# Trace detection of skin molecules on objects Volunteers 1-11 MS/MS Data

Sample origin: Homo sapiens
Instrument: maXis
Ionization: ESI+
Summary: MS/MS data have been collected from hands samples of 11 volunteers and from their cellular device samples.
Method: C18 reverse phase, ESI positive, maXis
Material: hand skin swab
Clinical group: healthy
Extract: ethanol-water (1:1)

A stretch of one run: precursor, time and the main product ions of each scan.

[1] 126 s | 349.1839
113.058 <20.75>
145.065 <19.81>
151.079 <19.34>
172.092 <22.64>
182.082 <24.52>
183.036 <19.81>
185.078 <24.06>
217.139 <19.34>
225.130 <21.23>
234.897 <24.06>
241.079 <19.34>
273.047 <29.25>
283.109 <20.75>
300.182 <22.17>
300.999 <25.00>
318.979 <19.81>
321.313 <20.75>
324.043 <24.52>
327.665 <23.58>
343.056 <19.81>
346.228 <32.08>
349.185 <100.00>

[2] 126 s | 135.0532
80.873 <21.40>
115.967 <13.49>
116.002 <13.02>
135.055 <100.00>

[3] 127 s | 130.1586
94.941 <10.44>
94.991 <13.33>
110.012 <15.94>
111.953 <12.18>
114.102 <14.21>
118.005 <14.21>
121.027 <10.72>
130.159 <100.00>

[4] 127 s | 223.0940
90.016 <31.20>
104.052 <28.00>
111.982 <43.99>
121.062 <35.21>
134.940 <32.79>
136.946 <36.01>
154.966 <34.40>
159.967 <47.19>
167.101 <52.78>
170.110 <52.00>
170.959 <30.40>
181.085 <35.21>
182.015 <43.19>
182.989 <44.80>
188.124 <47.19>
190.138 <38.40>
194.076 <30.40>
199.102 <32.79>
207.029 <38.40>
209.131 <39.21>
216.972 <36.79>
223.097 <100.00>

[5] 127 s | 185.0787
84.969 <36.35>
98.984 <32.74>
109.067 <29.10>
125.062 <29.10>
139.040 <40.92>
144.001 <39.09>
146.966 <32.74>
153.994 <39.09>
154.064 <35.45>
161.000 <46.36>
161.966 <37.28>
166.056 <40.92>
167.108 <34.55>
185.077 <100.00>

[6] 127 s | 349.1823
85.026 <33.59>
179.006 <32.81>
185.078 <34.35>
186.084 <37.40>
188.067 <32.81>
220.803 <27.49>
221.099 <38.16>
222.020 <33.59>
240.138 <35.89>
249.059 <28.25>
273.103 <30.54>
284.057 <33.59>
287.106 <29.76>
292.081 <32.06>
297.168 <41.99>
298.163 <41.99>
304.137 <47.34>
325.914 <31.30>
328.992 <42.75>
329.085 <29.00>
346.957 <40.45>
349.184 <100.00>

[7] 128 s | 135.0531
77.502 <25.00>
88.038 <27.91>
93.637 <31.98>
99.571 <12.79>
123.541 <29.08>
125.768 <8.14>
135.054 <100.00>

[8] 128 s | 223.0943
91.110 <10.79>
118.108 <10.16>
141.104 <19.68>
141.953 <13.33>
143.074 <4.76>
162.009 <13.01>
180.128 <14.60>
191.063 <10.79>
194.066 <10.16>
199.990 <9.84>
207.097 <15.23>
207.123 <16.19>
217.972 <10.79>
223.094 <100.00>

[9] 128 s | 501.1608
170.060 <17.04>
195.095 <15.91>
204.069 <12.88>
213.070 <12.88>
220.818 <23.86>
249.065 <14.01>
256.098 <15.15>
275.086 <17.42>
283.140 <13.64>
287.113 <15.53>
291.079 <14.01>
326.888 <19.32>
343.005 <14.01>
382.978 <16.66>
390.185 <15.15>
398.284 <17.04>
433.979 <16.28>
455.210 <17.42>
455.295 <14.77>
494.237 <22.35>
499.237 <13.64>
501.158 <100.00>

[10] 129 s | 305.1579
76.038 <9.47>
86.099 <11.16>
104.056 <12.38>
113.062 <12.62>
129.118 <12.38>
137.060 <17.71>
166.097 <13.35>
184.109 <8.74>
185.049 <9.22>
187.154 <10.93>
197.131 <12.38>
218.104 <11.90>
223.037 <14.07>
236.014 <7.77>
250.033 <10.44>
253.134 <8.01>
254.112 <11.16>
272.174 <13.59>
285.282 <9.95>
287.120 <9.71>
289.125 <9.95>
305.160 <100.00>

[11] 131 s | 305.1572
113.069 <11.53>
114.124 <8.18>
123.050 <9.01>
137.056 <8.59>
155.033 <6.92>
170.125 <6.92>
170.959 <6.50>
179.102 <7.76>
187.993 <7.13>
194.939 <6.92>
195.092 <8.59>
217.034 <8.59>
218.995 <8.18>
231.090 <10.27>
263.894 <6.50>
266.063 <6.50>
267.047 <8.18>
277.095 <10.27>
277.926 <7.97>
279.706 <6.92>
297.096 <9.01>
305.159 <100.00>

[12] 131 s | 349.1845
112.085 <8.81>
127.040 <9.39>
140.997 <10.57>
144.943 <10.96>
154.062 <11.35>
170.058 <9.39>
185.078 <18.98>
206.119 <7.63>
224.084 <11.16>
265.152 <8.42>
268.114 <9.98>
279.740 <8.61>
301.189 <11.74>
309.908 <7.63>
314.085 <9.78>
317.155 <8.61>
325.121 <8.42>
336.819 <9.78>
344.690 <8.61>
346.905 <8.81>
347.658 <11.94>
349.182 <100.00>

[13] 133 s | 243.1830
86.100 <49.42>
95.084 <58.39>
102.053 <48.31>
102.092 <37.06>
109.061 <46.07>
132.100 <39.31>
137.060 <66.26>
163.030 <58.39>
183.179 <62.94>
185.076 <44.93>
187.092 <16.86>
197.142 <50.55>
207.106 <48.31>
221.055 <65.15>
226.134 <43.82>
232.104 <73.02>
243.180 <100.00>

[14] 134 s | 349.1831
111.073 <11.82>
120.083 <7.88>
125.062 <7.51>
137.995 <7.51>
181.056 <11.25>
185.079 <38.28>
185.109 <10.88>
186.084 <7.13>
197.058 <9.75>
199.110 <7.88>
205.098 <8.82>
256.168 <9.19>
278.238 <7.51>
283.113 <11.07>
299.139 <8.63>
303.080 <8.26>
306.082 <8.26>
309.058 <11.07>
312.072 <7.51>
341.676 <7.32>
346.879 <9.00>
349.184 <100.00>

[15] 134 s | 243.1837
84.975 <22.61>
86.099 <49.76>
99.038 <19.59>
110.071 <21.11>
111.112 <22.61>
123.083 <20.10>
127.112 <21.61>
132.102 <21.11>
136.990 <26.12>
174.073 <33.67>
175.013 <26.64>
185.168 <26.12>
187.097 <21.61>
198.132 <23.12>
201.141 <22.11>
203.047 <20.61>
212.075 <22.11>
221.066 <24.12>
224.167 <22.11>
227.080 <22.61>
236.072 <25.63>
243.184 <100.00>

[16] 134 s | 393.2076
106.052 <14.78>
133.011 <15.49>
149.025 <16.55>
153.048 <14.09>
156.074 <15.49>
197.125 <17.96>
197.919 <18.66>
214.912 <14.78>
223.101 <20.42>
257.108 <17.25>
265.152 <15.49>
267.063 <14.78>
280.102 <15.14>
281.165 <15.14>
311.679 <17.60>
312.114 <22.53>
328.065 <18.66>
387.134 <15.84>
388.148 <14.09>
390.027 <16.20>
391.156 <15.84>
393.206 <100.00>

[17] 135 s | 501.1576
143.112 <15.05>
146.877 <17.33>
239.057 <12.78>
283.163 <12.78>
285.101 <14.49>
285.168 <12.78>
299.146 <15.34>
311.051 <13.92>
335.080 <13.92>
342.084 <14.77>
361.095 <14.49>
367.868 <13.35>
389.230 <13.07>
418.239 <17.61>
423.240 <18.47>
424.510 <14.49>
434.132 <18.75>
456.004 <13.35>
472.865 <13.64>
496.379 <14.21>
498.744 <13.35>
501.156 <100.00>

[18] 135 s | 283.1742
84.044 <64.52>
85.065 <66.09>
116.074 <64.52>
125.095 <62.89>
133.085 <74.16>
134.101 <85.48>
135.052 <82.23>
135.125 <91.93>
139.035 <77.41>
170.045 <74.16>
172.042 <64.52>
177.119 <100.00>
180.144 <69.34>
197.131 <74.16>
203.027 <77.41>
212.055 <69.34>
214.970 <93.55>
223.103 <64.52>
233.050 <90.31>
262.139 <61.27>
281.142 <77.41>
281.245 <64.52>

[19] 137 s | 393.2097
106.050 <12.57>
149.027 <12.85>
171.099 <13.43>
177.106 <12.85>
196.113 <16.58>
228.278 <12.29>
233.044 <12.85>
236.139 <19.71>
269.072 <17.71>
271.158 <13.71>
285.091 <12.57>
287.163 <15.43>
320.383 <13.43>
328.678 <14.86>
338.112 <17.71>
347.206 <13.15>
348.177 <14.00>
359.128 <16.86>
372.810 <12.29>
385.266 <18.01>
391.210 <15.71>
393.209 <100.00>

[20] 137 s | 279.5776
142.998 <44.04>
159.096 <26.61>
161.078 <47.71>
162.064 <54.15>
163.056 <25.68>
185.079 <38.53>
207.845 <51.37>
216.978 <34.86>
218.125 <52.29>
220.095 <34.86>
230.006 <25.68>
233.956 <35.79>
234.081 <31.20>
238.053 <47.71>
244.930 <11.01>
254.071 <14.67>
256.142 <25.68>
260.060 <44.04>
268.072 <100.00>
271.102 <40.36>
271.184 <17.43>
277.072 <53.22>

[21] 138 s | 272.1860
99.054 <18.85>
115.038 <15.16>
119.100 <19.68>
123.123 <24.18>
133.062 <17.21>
143.010 <18.85>
146.130 <16.39>
160.116 <17.63>
167.070 <19.26>
168.025 <19.68>
170.967 <20.08>
183.987 <17.21>
199.029 <18.03>
213.105 <19.68>
214.105 <18.85>
228.166 <24.58>
228.747 <27.05>
244.174 <20.50>
259.057 <15.58>
262.146 <19.68>
267.883 <26.64>
272.185 <100.00>

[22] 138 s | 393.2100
84.042 <11.33>
113.073 <15.20>
154.039 <11.33>
174.062 <20.17>
208.175 <14.09>
225.106 <14.09>
232.974 <10.77>
235.022 <13.54>
244.003 <15.47>
248.149 <17.41>
259.073 <13.81>
297.164 <11.33>
298.125 <12.99>
313.969 <13.81>
314.082 <17.96>
321.139 <15.47>
326.155 <12.43>
337.838 <17.68>
370.207 <12.15>
378.937 <16.85>
391.155 <12.71>
393.209 <100.00>

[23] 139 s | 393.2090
185.165 <10.11>
186.100 <10.75>
227.008 <10.32>
245.117 <10.11>
283.029 <10.53>
289.135 <11.18>
306.072 <11.83>
309.789 <11.61>
315.143 <11.18>
320.006 <10.11>
320.113 <13.12>
351.656 <11.18>
368.941 <15.05>
369.159 <10.11>
370.107 <11.18>
381.737 <12.68>
386.712 <10.97>
387.209 <13.55>
388.827 <12.90>
391.152 <11.18>
391.191 <11.18>
393.212 <100.00>

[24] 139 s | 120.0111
85.511 <35.60>
120.010 <100.00>

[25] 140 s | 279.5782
86.093 <80.00>
102.053 <81.84>
110.100 <87.31>
137.058 <74.57>
156.082 <89.10>
167.088 <96.41>
171.125 <90.94>
179.089 <96.41>
180.035 <74.57>
192.035 <81.84>
197.914 <100.00>
220.868 <87.31>
223.058 <74.57>
232.133 <74.57>
233.190 <90.94>
234.105 <96.41>
235.080 <87.31>
239.076 <83.68>
259.067 <81.84>
261.123 <78.21>
263.096 <83.68>
268.068 <89.10>

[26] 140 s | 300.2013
86.104 <25.32>
109.103 <25.32>
127.013 <25.95>
145.051 <33.54>
157.102 <29.74>
171.209 <30.37>
177.133 <35.45>
181.083 <42.41>
192.081 <25.95>
195.078 <35.45>
203.042 <25.95>
205.985 <28.49>
213.035 <36.08>
216.056 <25.95>
223.055 <27.22>
235.110 <42.41>
262.903 <36.72>
268.069 <100.00>
268.092 <32.91>
277.078 <27.86>
279.068 <25.95>
283.171 <47.46>

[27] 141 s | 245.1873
84.042 <21.98>
86.096 <30.62>
119.096 <18.97>
125.057 <22.84>
132.100 <20.26>
135.049 <21.12>
153.110 <21.98>
156.107 <14.66>
184.106 <24.57>
197.072 <12.07>
198.135 <20.26>
200.192 <17.24>
204.043 <21.12>
210.151 <13.37>
221.007 <12.93>
221.910 <14.22>
229.180 <17.24>
230.933 <15.52>
234.958 <17.24>
239.027 <13.79>
245.184 <100.00>

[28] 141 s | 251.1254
89.037 <12.62>
131.937 <12.95>
163.048 <5.65>
184.992 <11.96>
185.165 <10.96>
198.916 <11.30>
198.961 <18.93>
203.047 <17.94>
209.039 <15.94>
211.133 <12.29>
214.064 <12.29>
216.024 <6.98>
217.154 <11.63>
225.169 <14.62>
228.070 <11.30>
229.077 <12.62>
232.049 <20.94>
234.952 <14.62>
239.057 <11.96>
247.242 <12.95>
249.115 <11.63>
251.126 <100.00>

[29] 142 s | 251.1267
120.077 <9.15>
134.947 <13.56>
157.047 <15.14>
157.127 <11.99>
157.841 <12.62>
174.982 <11.67>
177.119 <12.94>
183.076 <12.30>
184.057 <13.24>
187.081 <16.41>
198.056 <12.94>
198.932 <10.72>
203.064 <10.10>
204.140 <3.47>
211.141 <14.20>
216.940 <15.14>
229.065 <15.45>
233.117 <9.47>
234.953 <11.67>
251.125 <100.00>

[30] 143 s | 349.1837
154.066 <4.54>
160.075 <4.79>
176.067 <3.81>
181.016 <3.81>
185.079 <12.74>
186.085 <4.22>
193.017 <3.73>
201.136 <3.81>
211.072 <4.54>
246.960 <5.36>
251.046 <3.65>
253.010 <3.73>
295.145 <3.90>
303.188 <4.06>
314.836 <4.30>
326.665 <4.46>
328.227 <4.22>
329.728 <5.84>
331.127 <4.06>
347.171 <4.22>
347.231 <3.73>
349.183 <100.00>
